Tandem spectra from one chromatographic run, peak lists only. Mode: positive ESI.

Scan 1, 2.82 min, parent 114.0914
> MZ=114.0910|INT=100
> MZ=97.0629|INT=14

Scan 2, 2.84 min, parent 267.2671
> MZ=172.0944|INT=100
> MZ=220.0991|INT=68
> MZ=209.0777|INT=66
> MZ=207.0584|INT=65
> MZ=97.1177|INT=63
> MZ=201.1171|INT=63
> MZ=159.0783|INT=61
> MZ=121.0707|INT=60
> MZ=245.0418|INT=59
> MZ=160.0501|INT=57

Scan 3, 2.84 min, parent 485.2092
> MZ=254.0987|INT=100
> MZ=172.0954|INT=48
> MZ=255.1142|INT=22
> MZ=459.2383|INT=13
> MZ=267.1523|INT=13
> MZ=351.1462|INT=12
> MZ=140.0674|INT=12
> MZ=173.1014|INT=12
> MZ=462.2125|INT=12
> MZ=422.1775|INT=11

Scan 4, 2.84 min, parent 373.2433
> MZ=179.0695|INT=100
> MZ=355.2342|INT=89
> MZ=197.0807|INT=77
> MZ=172.0970|INT=70
> MZ=272.1453|INT=68
> MZ=355.1847|INT=66
> MZ=196.9773|INT=64
> MZ=260.1147|INT=62
> MZ=243.1038|INT=61
> MZ=298.0738|INT=61

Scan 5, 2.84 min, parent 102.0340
> MZ=97.0296|INT=100
> MZ=85.0333|INT=85
> MZ=88.0244|INT=84

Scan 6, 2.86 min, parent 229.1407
> MZ=229.1404|INT=100
> MZ=178.0628|INT=14
> MZ=210.0989|INT=12
> MZ=157.0861|INT=11
> MZ=203.0048|INT=11
> MZ=173.1654|INT=11
> MZ=210.9903|INT=11
> MZ=138.0816|INT=11
> MZ=211.0683|INT=11
> MZ=168.0706|INT=10

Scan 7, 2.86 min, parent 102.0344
> MZ=88.0251|INT=100
> MZ=79.0170|INT=58
> MZ=97.0315|INT=50
> MZ=100.0330|INT=40
> MZ=81.9093|INT=14

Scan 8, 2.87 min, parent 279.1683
> MZ=171.1246|INT=100
> MZ=120.0866|INT=64
> MZ=245.0418|INT=64
> MZ=149.0277|INT=60
> MZ=237.0786|INT=60
> MZ=243.1410|INT=59
> MZ=245.9389|INT=57
> MZ=172.1058|INT=55
> MZ=258.1685|INT=53
> MZ=227.0787|INT=52

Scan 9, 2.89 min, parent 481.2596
> MZ=481.2591|INT=100
> MZ=254.0984|INT=28
> MZ=255.1261|INT=13
> MZ=479.1970|INT=11
> MZ=205.0692|INT=11
> MZ=134.0444|INT=10
> MZ=161.0905|INT=9
> MZ=215.1340|INT=9
> MZ=217.1038|INT=9
> MZ=230.1537|INT=9

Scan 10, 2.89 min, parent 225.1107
> MZ=209.0794|INT=100
> MZ=225.1074|INT=85
> MZ=163.1205|INT=69
> MZ=151.0810|INT=68
> MZ=87.1007|INT=65
> MZ=172.0396|INT=64
> MZ=185.0513|INT=64
> MZ=121.0631|INT=59
> MZ=170.0584|INT=59
> MZ=177.1276|INT=57

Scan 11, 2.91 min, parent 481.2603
> MZ=481.2625|INT=100
> MZ=254.0956|INT=20
> MZ=281.1294|INT=18
> MZ=239.0889|INT=13
> MZ=296.1036|INT=12
> MZ=285.1335|INT=11
> MZ=284.1608|INT=11
> MZ=268.1365|INT=11
> MZ=172.0988|INT=10
> MZ=213.0978|INT=10

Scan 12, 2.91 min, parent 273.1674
> MZ=273.1703|INT=100
> MZ=136.9300|INT=21
> MZ=139.0739|INT=21
> MZ=255.1651|INT=21
> MZ=179.1123|INT=20
> MZ=231.1018|INT=19
> MZ=134.9459|INT=19
> MZ=157.1036|INT=19
> MZ=233.0765|INT=19
> MZ=97.0707|INT=18

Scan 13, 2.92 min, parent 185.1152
> MZ=185.1160|INT=100
> MZ=170.0607|INT=50
> MZ=155.9769|INT=41
> MZ=110.0382|INT=33
> MZ=182.0886|INT=25
> MZ=111.0834|INT=25
> MZ=129.9720|INT=25
> MZ=152.0468|INT=25
> MZ=100.9837|INT=24
> MZ=154.0591|INT=24

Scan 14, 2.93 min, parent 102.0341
> MZ=79.0173|INT=100
> MZ=88.0247|INT=39
> MZ=84.9618|INT=33
> MZ=90.0173|INT=30
> MZ=82.0246|INT=23
> MZ=97.0277|INT=21
> MZ=97.9522|INT=15
> MZ=99.9773|INT=13
> MZ=91.8962|INT=7

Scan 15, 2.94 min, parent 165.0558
> MZ=147.0438|INT=100
> MZ=128.0976|INT=77
> MZ=165.0531|INT=74
> MZ=163.0520|INT=62
> MZ=120.0819|INT=59
> MZ=123.9666|INT=56
> MZ=138.0443|INT=56
> MZ=123.0783|INT=55
> MZ=119.0472|INT=50
> MZ=144.0672|INT=49

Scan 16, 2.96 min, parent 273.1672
> MZ=273.1672|INT=100
> MZ=135.0476|INT=15
> MZ=111.0813|INT=14
> MZ=242.0326|INT=14
> MZ=155.1042|INT=14
> MZ=230.0846|INT=13
> MZ=202.1080|INT=13
> MZ=203.0426|INT=13
> MZ=216.1970|INT=13
> MZ=263.1048|INT=13

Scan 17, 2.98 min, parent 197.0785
> MZ=197.0760|INT=100
> MZ=137.0960|INT=66
> MZ=186.0968|INT=63
> MZ=184.0414|INT=58
> MZ=139.0716|INT=56
> MZ=121.0271|INT=52
> MZ=133.1208|INT=47
> MZ=169.0438|INT=47
> MZ=97.9896|INT=46
> MZ=181.0860|INT=46

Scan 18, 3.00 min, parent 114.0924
> MZ=114.0917|INT=100
> MZ=97.0237|INT=15

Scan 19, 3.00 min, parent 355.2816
> MZ=355.2816|INT=100
> MZ=185.1153|INT=38
> MZ=191.0929|INT=22
> MZ=166.0587|INT=20
> MZ=120.0863|INT=18
> MZ=109.0685|INT=18
> MZ=128.0774|INT=17
> MZ=129.0195|INT=17
> MZ=293.1826|INT=17
> MZ=332.2209|INT=16

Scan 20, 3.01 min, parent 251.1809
> MZ=161.0581|INT=100
> MZ=102.0935|INT=88
> MZ=203.0531|INT=87
> MZ=117.0922|INT=82
> MZ=214.9855|INT=80
> MZ=211.0972|INT=76
> MZ=179.0958|INT=75
> MZ=181.0545|INT=74
> MZ=233.1737|INT=73
> MZ=195.0041|INT=72

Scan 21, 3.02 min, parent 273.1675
> MZ=273.1667|INT=100
> MZ=258.1494|INT=20
> MZ=99.0452|INT=17
> MZ=109.0997|INT=16
> MZ=151.0726|INT=16
> MZ=141.0904|INT=15
> MZ=110.0403|INT=14
> MZ=201.0242|INT=14
> MZ=242.1810|INT=14
> MZ=212.0863|INT=13

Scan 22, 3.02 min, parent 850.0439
> MZ=850.0338|INT=100
> MZ=808.0065|INT=49
> MZ=675.9706|INT=43
> MZ=630.2078|INT=42
> MZ=261.1510|INT=40
> MZ=843.3365|INT=33
> MZ=271.1726|INT=32
> MZ=480.9790|INT=32
> MZ=787.8409|INT=32
> MZ=842.1073|INT=30

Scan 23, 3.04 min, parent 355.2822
> MZ=355.2839|INT=100
> MZ=193.1236|INT=16
> MZ=286.8482|INT=13
> MZ=175.0463|INT=13
> MZ=236.1338|INT=13
> MZ=239.0326|INT=13
> MZ=263.0854|INT=13
> MZ=273.1207|INT=11
> MZ=337.0796|INT=11
> MZ=337.1672|INT=11

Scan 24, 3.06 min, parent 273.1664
> MZ=273.1689|INT=100
> MZ=235.0748|INT=16
> MZ=169.0437|INT=12
> MZ=167.0516|INT=11
> MZ=259.0829|INT=11
> MZ=212.1702|INT=11
> MZ=135.0776|INT=11
> MZ=175.0594|INT=11
> MZ=180.0394|INT=10
> MZ=175.1146|INT=10

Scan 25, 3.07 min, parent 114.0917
> MZ=114.0930|INT=100
> MZ=104.0147|INT=29
> MZ=91.0027|INT=25
> MZ=95.0812|INT=21
> MZ=85.0681|INT=17

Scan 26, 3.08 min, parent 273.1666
> MZ=273.1661|INT=100
> MZ=251.0313|INT=16
> MZ=130.0853|INT=16
> MZ=134.9621|INT=15
> MZ=254.1023|INT=15
> MZ=226.2168|INT=15
> MZ=181.0464|INT=15
> MZ=251.7879|INT=14
> MZ=230.2081|INT=14
> MZ=223.0614|INT=13

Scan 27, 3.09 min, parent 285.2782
> MZ=285.2795|INT=100
> MZ=210.2258|INT=52
> MZ=160.0602|INT=45
> MZ=145.1285|INT=41
> MZ=241.1889|INT=38
> MZ=247.0470|INT=38
> MZ=89.0654|INT=38
> MZ=85.1048|INT=36
> MZ=103.0720|INT=36
> MZ=220.1434|INT=34

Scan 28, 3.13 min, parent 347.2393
> MZ=185.1144|INT=100
> MZ=186.1204|INT=18
> MZ=210.1133|INT=18
> MZ=283.0125|INT=17
> MZ=327.6839|INT=17
> MZ=151.0909|INT=17
> MZ=155.0669|INT=17
> MZ=337.1598|INT=16
> MZ=119.0818|INT=16
> MZ=331.1273|INT=16

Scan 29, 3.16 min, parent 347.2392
> MZ=185.1156|INT=100
> MZ=186.1204|INT=22
> MZ=171.1178|INT=12
> MZ=288.0514|INT=12
> MZ=163.1129|INT=12
> MZ=297.0519|INT=12
> MZ=322.2521|INT=12
> MZ=226.0605|INT=11
> MZ=177.1250|INT=11
> MZ=178.0867|INT=11

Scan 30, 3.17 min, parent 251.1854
> MZ=175.1339|INT=100
> MZ=117.0931|INT=89
> MZ=220.1021|INT=73
> MZ=233.1573|INT=68
> MZ=235.1422|INT=63
> MZ=204.0826|INT=59
> MZ=99.0789|INT=50
> MZ=135.0992|INT=48
> MZ=209.0485|INT=48
> MZ=110.0674|INT=46

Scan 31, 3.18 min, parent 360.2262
> MZ=360.2276|INT=100
> MZ=189.0932|INT=39
> MZ=207.1005|INT=34
> MZ=185.0775|INT=33
> MZ=313.1175|INT=33
> MZ=171.0997|INT=31
> MZ=255.0761|INT=30
> MZ=316.1642|INT=30
> MZ=156.1109|INT=29
> MZ=137.0583|INT=27

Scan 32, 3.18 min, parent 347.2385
> MZ=185.1146|INT=100
> MZ=183.1013|INT=11
> MZ=345.1536|INT=11
> MZ=265.1693|INT=11
> MZ=286.1919|INT=10
> MZ=129.1053|INT=10
> MZ=329.1551|INT=10
> MZ=255.0539|INT=10
> MZ=137.1441|INT=10
> MZ=222.0115|INT=10

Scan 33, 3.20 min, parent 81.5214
> MZ=79.0200|INT=100

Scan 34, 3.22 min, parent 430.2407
> MZ=268.1151|INT=100
> MZ=186.1119|INT=26
> MZ=428.2303|INT=25
> MZ=185.1140|INT=25
> MZ=172.0964|INT=24
> MZ=267.1563|INT=20
> MZ=269.1219|INT=16
> MZ=268.1560|INT=15
> MZ=111.0687|INT=13
> MZ=245.1176|INT=13

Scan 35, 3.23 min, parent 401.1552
> MZ=401.1567|INT=100
> MZ=399.1399|INT=52
> MZ=185.1141|INT=44
> MZ=221.0528|INT=28
> MZ=399.3009|INT=27
> MZ=137.0650|INT=24
> MZ=373.1221|INT=24
> MZ=399.2033|INT=23
> MZ=204.0791|INT=22
> MZ=161.1006|INT=22

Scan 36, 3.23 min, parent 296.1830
> MZ=133.0847|INT=100
> MZ=257.2474|INT=47
> MZ=237.0786|INT=41
> MZ=262.1382|INT=40
> MZ=259.0876|INT=38
> MZ=259.1405|INT=38
> MZ=136.0849|INT=36
> MZ=251.1164|INT=34
> MZ=179.0830|INT=32
> MZ=255.0285|INT=32

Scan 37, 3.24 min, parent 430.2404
> MZ=268.1133|INT=100
> MZ=185.1128|INT=49
> MZ=186.1136|INT=33
> MZ=269.1400|INT=32
> MZ=172.1007|INT=29
> MZ=428.2299|INT=28
> MZ=269.1147|INT=24
> MZ=165.9997|INT=23
> MZ=218.1333|INT=23
> MZ=121.0445|INT=22

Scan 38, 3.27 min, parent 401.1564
> MZ=401.1555|INT=100
> MZ=185.1163|INT=42
> MZ=399.3068|INT=28
> MZ=383.7418|INT=14
> MZ=344.1351|INT=14
> MZ=315.1684|INT=13
> MZ=245.0794|INT=12
> MZ=399.1387|INT=12
> MZ=133.0658|INT=12
> MZ=195.1013|INT=11

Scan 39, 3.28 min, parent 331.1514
> MZ=285.1135|INT=100
> MZ=151.0932|INT=87
> MZ=89.0611|INT=84
> MZ=99.0433|INT=80
> MZ=292.0774|INT=76
> MZ=163.0775|INT=75
> MZ=247.1440|INT=75
> MZ=151.0703|INT=74
> MZ=209.0572|INT=73
> MZ=329.0615|INT=73

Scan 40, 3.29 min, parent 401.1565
> MZ=401.1549|INT=100
> MZ=185.1157|INT=54
> MZ=399.1429|INT=52
> MZ=146.0859|INT=45
> MZ=313.0791|INT=41
> MZ=102.0574|INT=40
> MZ=139.0459|INT=38
> MZ=324.1324|INT=37
> MZ=395.2296|INT=35
> MZ=143.1096|INT=34

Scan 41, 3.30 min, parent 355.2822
> MZ=355.2815|INT=100
> MZ=251.1135|INT=18
> MZ=353.1779|INT=16
> MZ=113.0660|INT=16
> MZ=227.1756|INT=16
> MZ=193.0934|INT=15
> MZ=256.1317|INT=15
> MZ=335.1700|INT=14
> MZ=185.1167|INT=14
> MZ=280.0807|INT=14

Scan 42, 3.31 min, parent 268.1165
> MZ=268.1131|INT=100
> MZ=172.0971|INT=61
> MZ=186.1149|INT=59
> MZ=210.1885|INT=40
> MZ=191.1012|INT=38
> MZ=137.0873|INT=37
> MZ=102.0634|INT=37
> MZ=223.1090|INT=36
> MZ=229.2139|INT=35
> MZ=101.0613|INT=35

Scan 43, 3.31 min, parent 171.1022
> MZ=125.0963|INT=100
> MZ=171.0987|INT=87
> MZ=87.0470|INT=60
> MZ=132.0016|INT=47
> MZ=143.1024|INT=47
> MZ=153.1249|INT=40
> MZ=83.0831|INT=37
> MZ=126.0962|INT=32
> MZ=154.0957|INT=32
> MZ=157.0389|INT=30

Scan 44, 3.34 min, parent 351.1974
> MZ=349.2026|INT=100
> MZ=333.2994|INT=80
> MZ=233.0694|INT=77
> MZ=254.1386|INT=56
> MZ=210.1200|INT=55
> MZ=121.0452|INT=54
> MZ=133.0865|INT=54
> MZ=188.1036|INT=52
> MZ=237.1307|INT=50
> MZ=240.1496|INT=50

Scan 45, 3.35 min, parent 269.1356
> MZ=269.1347|INT=100
> MZ=186.1173|INT=32
> MZ=101.0616|INT=31
> MZ=211.0927|INT=30
> MZ=172.1054|INT=18
> MZ=93.0701|INT=18
> MZ=251.0944|INT=18
> MZ=232.1366|INT=17
> MZ=137.0603|INT=17
> MZ=209.0831|INT=16

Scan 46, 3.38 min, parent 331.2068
> MZ=331.2073|INT=100
> MZ=173.9984|INT=18
> MZ=272.1458|INT=17
> MZ=137.1069|INT=16
> MZ=230.0574|INT=12
> MZ=231.0868|INT=12
> MZ=293.2200|INT=12
> MZ=107.0845|INT=12
> MZ=123.0365|INT=12
> MZ=151.0964|INT=12

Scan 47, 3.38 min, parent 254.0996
> MZ=254.0970|INT=100
> MZ=172.0967|INT=92
> MZ=234.0944|INT=28
> MZ=125.1025|INT=26
> MZ=173.1066|INT=26
> MZ=107.0886|INT=26
> MZ=237.1441|INT=24
> MZ=217.1685|INT=22
> MZ=97.1021|INT=21
> MZ=177.0960|INT=21

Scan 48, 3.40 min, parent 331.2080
> MZ=331.2081|INT=100
> MZ=177.0923|INT=12
> MZ=151.0971|INT=10
> MZ=329.1960|INT=10
> MZ=138.0653|INT=7
> MZ=137.0627|INT=7
> MZ=123.1181|INT=6
> MZ=157.0637|INT=6
> MZ=177.1118|INT=6
> MZ=189.0701|INT=6

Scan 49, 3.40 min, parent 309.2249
> MZ=309.2289|INT=100
> MZ=117.0898|INT=51
> MZ=98.0624|INT=50
> MZ=175.1343|INT=42
> MZ=263.0692|INT=40
> MZ=154.0585|INT=38
> MZ=292.1384|INT=37
> MZ=173.1183|INT=36
> MZ=167.1030|INT=35
> MZ=263.2014|INT=34

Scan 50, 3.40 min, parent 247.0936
> MZ=172.0971|INT=100
> MZ=189.1111|INT=71
> MZ=194.7682|INT=65
> MZ=185.1013|INT=56
> MZ=87.0459|INT=54
> MZ=135.0789|INT=48
> MZ=175.0568|INT=48
> MZ=142.0342|INT=48
> MZ=189.0892|INT=44
> MZ=193.1236|INT=44

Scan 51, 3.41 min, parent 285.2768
> MZ=99.0442|INT=100
> MZ=277.1602|INT=95
> MZ=184.1646|INT=92
> MZ=242.2212|INT=92
> MZ=251.1794|INT=88
> MZ=226.8152|INT=87
> MZ=198.9409|INT=86
> MZ=201.0636|INT=86
> MZ=252.1729|INT=86
> MZ=205.1320|INT=82

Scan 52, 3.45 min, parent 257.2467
> MZ=257.2497|INT=100
> MZ=101.0616|INT=55
> MZ=151.1142|INT=52
> MZ=209.1923|INT=47
> MZ=198.1146|INT=44
> MZ=239.1832|INT=44
> MZ=87.0451|INT=44
> MZ=152.1031|INT=41
> MZ=213.0863|INT=39
> MZ=187.1641|INT=37

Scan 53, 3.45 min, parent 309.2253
> MZ=309.2260|INT=100
> MZ=123.0806|INT=80
> MZ=291.1378|INT=69
> MZ=169.0489|INT=55
> MZ=274.2026|INT=43
> MZ=289.1998|INT=41
> MZ=89.0654|INT=39
> MZ=225.0761|INT=39
> MZ=273.1667|INT=39
> MZ=247.1377|INT=38

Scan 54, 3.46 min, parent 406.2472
> MZ=133.0878|INT=100
> MZ=177.1083|INT=64
> MZ=155.0999|INT=57
> MZ=89.0608|INT=49
> MZ=404.2079|INT=46
> MZ=406.2499|INT=40
> MZ=193.1457|INT=39
> MZ=265.1273|INT=32
> MZ=109.0623|INT=29
> MZ=209.0945|INT=29

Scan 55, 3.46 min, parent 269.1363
> MZ=269.1343|INT=100
> MZ=172.0947|INT=54
> MZ=167.0703|INT=51
> MZ=245.0513|INT=49
> MZ=191.0736|INT=49
> MZ=211.1119|INT=47
> MZ=97.1021|INT=45
> MZ=214.0857|INT=45
> MZ=188.1172|INT=43
> MZ=263.2144|INT=43

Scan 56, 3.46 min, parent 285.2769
> MZ=184.1681|INT=100
> MZ=227.2137|INT=38
> MZ=285.2794|INT=32
> MZ=145.0974|INT=24
> MZ=197.1273|INT=23
> MZ=179.1070|INT=22
> MZ=207.1014|INT=22
> MZ=171.0373|INT=22
> MZ=171.1049|INT=22
> MZ=151.0751|INT=20

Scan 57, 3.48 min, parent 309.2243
> MZ=175.1331|INT=100
> MZ=194.1472|INT=60
> MZ=251.1291|INT=56
> MZ=177.0536|INT=55
> MZ=289.2506|INT=55
> MZ=211.1782|INT=54
> MZ=307.1867|INT=53
> MZ=107.0865|INT=52
> MZ=193.1485|INT=51
> MZ=117.0928|INT=50

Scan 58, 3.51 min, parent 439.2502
> MZ=89.0632|INT=100
> MZ=166.0894|INT=99
> MZ=133.0870|INT=80
> MZ=243.1533|INT=71
> MZ=177.1125|INT=63
> MZ=210.1133|INT=61
> MZ=232.1274|INT=55
> MZ=221.1414|INT=45
> MZ=395.7154|INT=44
> MZ=281.1893|INT=38

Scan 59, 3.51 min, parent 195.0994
> MZ=195.0978|INT=100
> MZ=149.0318|INT=68
> MZ=107.0659|INT=55
> MZ=97.9954|INT=54
> MZ=105.0676|INT=53
> MZ=161.0577|INT=50
> MZ=176.0757|INT=50
> MZ=193.0904|INT=47
> MZ=149.0561|INT=40
> MZ=177.1461|INT=40

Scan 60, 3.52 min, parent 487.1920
> MZ=133.0863|INT=100
> MZ=487.1914|INT=99
> MZ=263.1465|INT=95
> MZ=212.1730|INT=69
> MZ=328.1999|INT=64
> MZ=183.0662|INT=60
> MZ=281.1360|INT=60
> MZ=324.2107|INT=58
> MZ=411.2407|INT=58
> MZ=255.1459|INT=56

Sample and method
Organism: Homo sapiens
Instrument: maXis
Preparation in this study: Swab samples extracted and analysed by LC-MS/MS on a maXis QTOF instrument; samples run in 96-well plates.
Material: skin of right hand
Dataset: Amazon skin and environmental samples
MassIVE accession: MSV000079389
